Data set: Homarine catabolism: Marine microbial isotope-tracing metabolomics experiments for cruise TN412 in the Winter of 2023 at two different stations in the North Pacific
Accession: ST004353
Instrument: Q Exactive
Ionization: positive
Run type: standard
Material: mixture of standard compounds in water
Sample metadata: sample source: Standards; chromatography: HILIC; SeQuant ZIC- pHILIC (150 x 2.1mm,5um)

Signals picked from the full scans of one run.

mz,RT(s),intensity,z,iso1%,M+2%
99.532,1069,2.4e4,-,-,-
84.056,1069,2.3e4,-,-,-
229.199,1069,2.0e4,-,-,-
142.123,1072,2.1e4,-,-,-
295.978,1075,2.2e4,-,-,-
93.070,1076,5.5e4,-,-,-
77.039,1077,5.8e4,-,-,-
178.123,1077,2.4e4,-,-,-
171.102,1077,2.2e4,-,-,-
343.296,1077,2.2e4,-,-,-
178.963,1077,2.0e4,-,-,-
108.081,1078,2.4e4,-,-,-
124.097,1079,2.8e4,-,-,-
113.060,1079,2.3e4,-,-,-
84.064,1082,2.1e4,-,-,-
94.546,1083,8.6e4,-,-,-
165.064,1084,3.3e4,-,-,-
398.968,1084,3.1e4,-,-,-
87.056,1084,2.5e4,-,-,-
129.128,1087,2.3e4,-,-,-
339.264,1088,2.4e4,-,-,-
94.546,1090,8.4e4,-,-,-
142.123,1090,2.4e4,-,-,-
77.039,1091,5.7e4,-,-,-
280.002,1091,2.8e4,-,-,-
100.040,1092,2.5e4,-,-,-
61.048,1093,2.5e4,-,-,-
199.006,1095,2.4e4,-,-,-
113.071,1096,2.1e4,-,-,-
628.908,1096,2.1e4,-,-,-
524.897,1098,2.3e4,-,-,-
523.896,1099,2.8e4,-,-,-
496.917,1099,2.6e4,-,-,-
125.096,1099,2.5e4,-,-,-
525.894,1099,2.1e4,-,-,-
605.893,1100,3.1e4,-,-,-
475.934,1100,2.8e4,-,-,-
398.968,1100,2.1e4,-,-,-
353.981,1100,2.0e4,-,-,-
186.149,1101,2.1e4,-,-,-
626.910,1102,2.1e4,-,-,-
327.001,1103,2.2e4,-,-,-
77.039,1104,5.8e4,-,-,-
234.185,1104,2.4e4,-,-,-
339.264,1104,2.1e4,-,-,-
165.064,1105,2.6e4,-,-,-
94.546,1105,8.8e4,-,-,-
212.938,1106,2.2e4,-,-,-
199.006,1107,2.3e4,-,-,-
178.986,1113,2.9e4,-,-,-
438.998,1113,2.6e4,-,-,-
650.884,1113,2.3e4,-,-,-
398.968,1114,2.4e4,-,-,-
227.200,1114,2.4e4,-,-,-
126.091,1114,2.1e4,-,-,-
165.051,1115,3.7e4,-,-,-
103.087,1115,2.4e4,-,-,-
731.853,1115,2.4e4,-,-,-
192.954,1115,2.2e4,-,-,-
77.039,1116,5.9e4,-,-,-
171.102,1117,2.4e4,-,-,-
117.103,1117,2.2e4,-,-,-
140.997,1117,2.2e4,-,-,-
183.033,1117,2.1e4,-,-,-
415.981,1118,3.7e4,-,-,-
173.081,1118,2.5e4,-,-,-
181.122,1118,2.4e4,-,-,-
710.879,1118,2.3e4,-,-,-
156.991,1118,2.3e4,-,-,-
139.988,1119,3.4e4,-,-,-
94.546,1120,9.4e4,-,-,-
140.021,1120,2.4e4,-,-,-
370.991,1125,2.8e4,-,-,-
193.002,1125,2.3e4,-,-,-
216.969,1125,2.1e4,-,-,-
115.964,1125,2.0e4,-,-,-
543.941,1126,2.8e4,-,-,-
604.895,1128,2.2e4,-,-,-
268.993,1128,2.1e4,-,-,-
90.526,1131,3.1e4,-,-,-
339.264,1131,2.3e4,-,-,-
142.048,1132,2.1e4,-,-,-
605.893,1134,2.4e4,-,-,-
101.028,1134,2.4e4,-,-,-
496.917,1134,2.4e4,-,-,-
240.986,1134,2.2e4,-,-,-
140.997,1134,2.1e4,-,-,-
341.103,1134,2.1e4,-,-,-
207.018,1134,2.0e4,-,-,-
353.936,1135,2.9e4,-,-,-
157.086,1135,2.1e4,-,-,-
253.965,1139,2.2e4,-,-,-
284.988,1140,2.5e4,-,-,-
94.546,1141,9.9e4,-,-,-
155.107,1141,3.2e4,-,-,-
129.091,1141,2.2e4,-,-,-
112.087,1141,2.1e4,-,-,-
83.039,1142,2.3e4,-,-,-
345.930,1144,2.6e4,-,-,-
367.094,1144,1.0e5,-,-,-
